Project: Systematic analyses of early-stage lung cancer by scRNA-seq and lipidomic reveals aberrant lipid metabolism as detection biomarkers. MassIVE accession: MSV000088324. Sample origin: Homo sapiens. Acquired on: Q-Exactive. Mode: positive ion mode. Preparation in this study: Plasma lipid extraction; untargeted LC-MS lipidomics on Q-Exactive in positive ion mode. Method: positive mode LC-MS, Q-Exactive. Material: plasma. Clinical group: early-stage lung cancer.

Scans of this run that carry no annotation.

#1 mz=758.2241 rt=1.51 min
strong (>30%): 299.0623 91.0580 167.0559 73.0476 225.0431 239.0950 503.1083
medium (5-30%): 184.0738 149.0450 359.0301 429.0904 300.0642 344.9780 91.9323 355.0715 281.0519 758.2131 504.1104 285.0124 526.8850 753.9713 381.8711

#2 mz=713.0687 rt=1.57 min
strong (>30%): 179.0408 177.0439 285.0474 338.0511 340.0479 287.0453 181.0384
medium (5-30%): 283.0501 336.0528 88.0642 71.0377 91.9295 393.0499 391.0533 90.0612 73.0347
weak (<5%): 486.5263 232.0443 91.9347 681.6874 263.9761 55.0240

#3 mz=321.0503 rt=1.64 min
strong (>30%): 195.0420 83.0498 321.0502
medium (5-30%): 127.0158 165.0313 113.0003 183.0419 71.0499 97.0055
weak (<5%): 59.0612 201.0525 279.0397 196.0455 215.0680 82.9899 179.0470 229.0024 119.0706 101.0602 197.0575 174.0763 261.0289

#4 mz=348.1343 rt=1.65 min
strong (>30%): 88.1128 59.0613
weak (<5%): 89.1160

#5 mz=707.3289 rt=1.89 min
strong (>30%): 403.1871
medium (5-30%): 388.1630 492.2135 373.1389 524.2408 404.1920 59.0613 556.2694 555.2605 611.2554
weak (<5%): 493.2132 194.0811 525.2453 643.2744 389.1664 210.1127 612.2529 253.0955 184.0745 299.1382 91.9336 373.1785

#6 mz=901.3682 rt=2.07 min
strong (>30%): 487.1630
medium (5-30%): 488.1667 437.1943
weak (<5%): 438.1975

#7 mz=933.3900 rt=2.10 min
strong (>30%): 519.1891
medium (5-30%): 518.1772 517.1736 520.1926 437.1945
weak (<5%): 487.1636 438.1975 189.0314 323.1377

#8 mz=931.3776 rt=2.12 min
strong (>30%): 517.1738
medium (5-30%): 518.1772 437.1944
weak (<5%): 195.0423

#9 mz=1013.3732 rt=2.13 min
strong (>30%): 517.1738 549.1998 487.1629 519.1885
medium (5-30%): 518.1775 550.2045 488.1655
weak (<5%): 127.0161 189.0315 520.1896 323.1373 249.0502 195.0419

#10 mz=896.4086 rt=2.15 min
strong (>30%): 465.1815 119.0860 331.1312
medium (5-30%): 433.1548 387.1947 415.2128 135.0807 175.0159 377.0915 466.1856 117.0105 83.0498 409.1212 181.0264 165.0312
weak (<5%): 369.1821 321.0276 275.0674 399.2449 313.1197 69.0343 398.2409

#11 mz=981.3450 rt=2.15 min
strong (>30%): 517.1738 487.1632
medium (5-30%): 518.1771 488.1664
weak (<5%): 519.1868 91.9318

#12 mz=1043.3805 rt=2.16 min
strong (>30%): 517.1739 549.1998
medium (5-30%): 518.1767 550.2034
weak (<5%): 127.0157 249.0504 195.0420

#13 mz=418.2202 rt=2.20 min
strong (>30%): 119.0860 120.0893
medium (5-30%): 121.0926 189.0315 245.0938
weak (<5%): 135.0807 91.0549 301.1569 136.0841 107.0861

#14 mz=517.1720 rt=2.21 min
strong (>30%): 102.1284 517.1740
medium (5-30%): 103.1316
weak (<5%): 60.0817 195.0421

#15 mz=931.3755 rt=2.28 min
strong (>30%): 517.1732
medium (5-30%): 437.1936 518.1800
weak (<5%): 438.1983 91.9317

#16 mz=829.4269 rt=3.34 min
strong (>30%): 677.2967 153.1387 409.1761
medium (5-30%): 829.4261 88.1128 236.1505 139.9831 160.9548 126.8840 63.9217

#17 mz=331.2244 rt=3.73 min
strong (>30%): 331.2244
weak (<5%): 59.0612 91.9318 235.1467 88.0765 226.7468 237.1523 106.0866 95.9147 57.0796

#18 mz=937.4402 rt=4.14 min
strong (>30%): 659.2887 301.1416
medium (5-30%): 660.2894 91.9292 302.1452
weak (<5%): 184.0737 501.6111 468.7970 784.1682 738.8765 655.8284 301.1678

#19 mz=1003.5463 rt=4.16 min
strong (>30%): 659.2886
medium (5-30%): 660.2941 367.2459 91.9297
weak (<5%): 184.0738

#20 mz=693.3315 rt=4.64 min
strong (>30%): 693.3301 59.0613
medium (5-30%): 487.1627 91.9279 91.9342 189.0316
weak (<5%): 77.0374 323.1377 393.1815 73.0290 393.9238 678.3411 394.4806 382.0934 384.1014 423.1920 76.8941 247.2299

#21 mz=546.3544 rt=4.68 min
strong (>30%): 546.3502 146.9820 86.0971 341.3052 487.2791
medium (5-30%): 184.0738 261.0874 91.9314 59.0611 71.0862 104.1073 57.0707 85.1018 88.1126 229.0601 102.1283
weak (<5%): 71.0735 67.0550 388.1837 57.0345 278.2045 95.0861

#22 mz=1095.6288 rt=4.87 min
strong (>30%): 427.3038 691.3152
medium (5-30%): 184.0738 428.3082 692.3162

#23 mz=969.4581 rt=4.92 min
strong (>30%): 691.3137
medium (5-30%): 184.0739 692.3207 86.0969
weak (<5%): 104.1076 91.9328 91.9281 934.7679 495.1545 348.8965 291.1472

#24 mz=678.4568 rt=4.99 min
strong (>30%): 177.0913 133.0653
medium (5-30%): 59.0614 678.4587 91.9299
weak (<5%): 102.1285 82.0643 105.0706 484.9619 182.8281 412.3492 211.0383 99.9417 52.0126

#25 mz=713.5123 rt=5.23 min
strong (>30%): 713.5132
medium (5-30%): 301.2120 401.2458 59.0613 435.2899
weak (<5%): 475.2823 302.2147 315.2266 163.0155 400.2469 653.2798 99.0271 184.0741 457.2719 402.2489 436.2933 654.2914 434.2936 91.9341 91.9279 541.1611 119.0862

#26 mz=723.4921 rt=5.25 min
strong (>30%): 80.9486 357.2381 393.2151 88.1128
medium (5-30%): 358.2410 394.2178
weak (<5%): 59.0614 189.0304

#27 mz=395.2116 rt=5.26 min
strong (>30%): 353.2669 354.2704 59.0613 82.9457
medium (5-30%): 357.2387 80.9487 358.2417
weak (<5%): 355.2729 395.2070 195.1235

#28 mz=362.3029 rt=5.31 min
strong (>30%): 362.3035
medium (5-30%): 91.9322 90.9771
weak (<5%): 129.0186 164.9206 158.9641 84.9115 301.1375 69.0705 226.9521 70.8827 226.1593 62.9837

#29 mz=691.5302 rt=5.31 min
strong (>30%): 691.5280
medium (5-30%): 59.0611
weak (<5%): 453.3001 184.0737 536.2437 351.0375 91.9300 376.4224 260.3141 536.3215 379.2661 159.1476

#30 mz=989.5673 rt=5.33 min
strong (>30%): 659.2881 184.0740
medium (5-30%): 660.2914 353.2663 86.0969 91.9320
weak (<5%): 697.5054 989.5719 677.2836 659.1789 398.7031 305.3284 619.5043 115.0885

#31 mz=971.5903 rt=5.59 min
strong (>30%): 971.5881 184.0738
medium (5-30%): 86.0972 693.3976 125.0002 529.2760
weak (<5%): 443.2407 107.9564 715.5186 369.2067 301.1797 259.1718 91.9310 219.1750 107.9484 719.4171 385.2002 185.0782 108.0674 716.5203 71.0738 459.2411

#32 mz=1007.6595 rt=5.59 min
strong (>30%): 184.0738
medium (5-30%): 86.0972 91.9320 125.0001
weak (<5%): 132.9051 185.0767 104.1076 369.7644 787.4483 842.6580

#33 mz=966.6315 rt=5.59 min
strong (>30%): 259.1695
medium (5-30%): 203.1070 260.1728 184.0737
weak (<5%): 188.0837 86.0972

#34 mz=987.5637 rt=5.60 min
strong (>30%): 987.5631 184.0738
medium (5-30%): 86.0973 125.0004
weak (<5%): 71.0738 697.5092 695.4837 952.5073 913.5197 91.9295 929.4497 885.3030 858.3769 477.7704 195.8492 88.1132 109.8417 85.8647 70.9923

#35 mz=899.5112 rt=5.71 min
strong (>30%): 184.0739 899.5042
medium (5-30%): 91.9321 86.0970 125.0004 471.2204

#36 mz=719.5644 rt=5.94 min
strong (>30%): 719.5630 59.0611 91.9339
medium (5-30%): 91.9276 342.7633 341.9330 418.7284 141.1417 431.9463 199.0579 59.0278

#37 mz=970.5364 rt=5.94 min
strong (>30%): 184.0739
medium (5-30%): 86.0973 970.5397 125.0004 185.0774
weak (<5%): 91.9310

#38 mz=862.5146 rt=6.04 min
strong (>30%): 184.0738
medium (5-30%): 86.0972 862.5174 125.0006
weak (<5%): 91.9331 91.9282

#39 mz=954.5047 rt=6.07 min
strong (>30%): 184.0738
medium (5-30%): 86.0973 125.0003 954.4965 185.0772 91.9294
weak (<5%): 918.5240 916.5118 840.4957 163.1294 499.5512 91.9344

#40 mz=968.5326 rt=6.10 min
strong (>30%): 184.0738
medium (5-30%): 86.0971 968.5349 125.0002 91.9296

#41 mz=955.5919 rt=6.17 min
strong (>30%): 184.0739 955.6003
medium (5-30%): 86.0972 125.0004 219.1755 185.0771
weak (<5%): 91.9288 918.5259

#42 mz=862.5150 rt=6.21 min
strong (>30%): 184.0738
medium (5-30%): 86.0972 862.5078 125.0007
weak (<5%): 91.9300 60.0816

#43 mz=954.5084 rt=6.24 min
strong (>30%): 184.0738
medium (5-30%): 86.0973 125.0004 954.5178 91.9320

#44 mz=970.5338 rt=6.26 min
strong (>30%): 184.0738
medium (5-30%): 86.0971 970.5312 125.0002
weak (<5%): 185.0769 91.9311

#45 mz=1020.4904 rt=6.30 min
strong (>30%): 184.0738
medium (5-30%): 86.0972 1020.4811 125.0003
weak (<5%): 185.0775 104.1074 91.9306

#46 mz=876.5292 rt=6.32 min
strong (>30%): 184.0739
medium (5-30%): 86.0973 876.5279 125.0003
weak (<5%): 91.9323 122.8309 214.8602 147.1063 356.3155 407.8835

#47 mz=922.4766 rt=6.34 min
strong (>30%): 184.0738
medium (5-30%): 86.0970 91.9291 922.4851 125.0000 91.9352
weak (<5%): 370.6508 524.8679 905.5355 128.1084 375.9757 236.1220 683.4466 479.9053 104.1074 335.9422

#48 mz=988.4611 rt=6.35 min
strong (>30%): 184.0736
medium (5-30%): 86.0971 124.9999
weak (<5%): 91.9325 185.0772 919.6585 104.1078 398.1313 140.0402 312.3199 125.9009

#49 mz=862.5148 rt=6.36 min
strong (>30%): 184.0738
medium (5-30%): 86.0972 862.5140 125.0003
weak (<5%): 60.0819 185.0773

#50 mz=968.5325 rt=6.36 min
strong (>30%): 184.0738
medium (5-30%): 86.0972 968.5355 125.0003
weak (<5%): 91.9324 185.0774 104.1075

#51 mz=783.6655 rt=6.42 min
strong (>30%): 59.0613
medium (5-30%): 184.0738 91.9334
weak (<5%): 91.9271 125.0007 86.0972 562.0847

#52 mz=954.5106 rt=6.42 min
strong (>30%): 184.0737
medium (5-30%): 86.0971 954.5162 125.0002
weak (<5%): 91.9281 219.1747 91.9343 259.1701

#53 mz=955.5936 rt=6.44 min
strong (>30%): 955.5940 184.0738
medium (5-30%): 86.0972 219.1749 125.0005 369.2045
weak (<5%): 677.4063 301.1766 703.4219 185.0781 443.2441 427.2505 259.1710 473.2529 357.2037

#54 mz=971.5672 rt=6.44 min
strong (>30%): 184.0738 971.5653
medium (5-30%): 86.0972 125.0002 91.9328 185.0780
weak (<5%): 107.9536 897.5153

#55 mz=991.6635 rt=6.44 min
strong (>30%): 184.0737
medium (5-30%): 86.0972 125.0003 699.5149 91.9341 91.9275
weak (<5%): 71.0738 146.9822 185.0769

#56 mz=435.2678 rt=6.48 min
strong (>30%): 197.0380 156.0113 138.0007 138.9847 179.0271 180.0116
medium (5-30%): 59.0613 435.2697 91.9307 377.2143 149.0235 162.0004
weak (<5%): 89.0602 378.2208 88.1129 395.2262 133.0867

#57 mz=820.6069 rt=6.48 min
strong (>30%): 184.0737
medium (5-30%): 86.0972 125.0001 802.5897 784.5859
weak (<5%): 91.9280 59.0611 91.9343 60.0815

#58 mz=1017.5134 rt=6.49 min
strong (>30%): 84.9120 184.0738
medium (5-30%): 1017.5154 86.0971
weak (<5%): 124.9999

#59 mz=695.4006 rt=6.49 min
strong (>30%): 59.0613
medium (5-30%): 91.9334 91.9275
weak (<5%): 85.0288 203.7714 87.0453 88.1128 159.1897

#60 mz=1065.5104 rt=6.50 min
strong (>30%): 132.9052
medium (5-30%): 184.0738 1065.5099
weak (<5%): 86.0972 125.0003

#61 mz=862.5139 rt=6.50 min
strong (>30%): 184.0737
medium (5-30%): 86.0971 862.5110 125.0002
weak (<5%): 60.0816 185.0773 91.9302

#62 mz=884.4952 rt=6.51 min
strong (>30%): 629.4760 184.0737 884.4926 86.0972 146.9822
medium (5-30%): 630.4789 91.9328 825.4156 665.4486 71.0736
weak (<5%): 125.0002 91.9266 69.9423 67.0550 81.0706 848.5344 161.8187 185.0759 206.0380 320.0362 166.8300 263.0215

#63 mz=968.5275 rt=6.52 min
strong (>30%): 184.0738
medium (5-30%): 86.0972 968.5357 125.0001
weak (<5%): 185.0780 71.0736
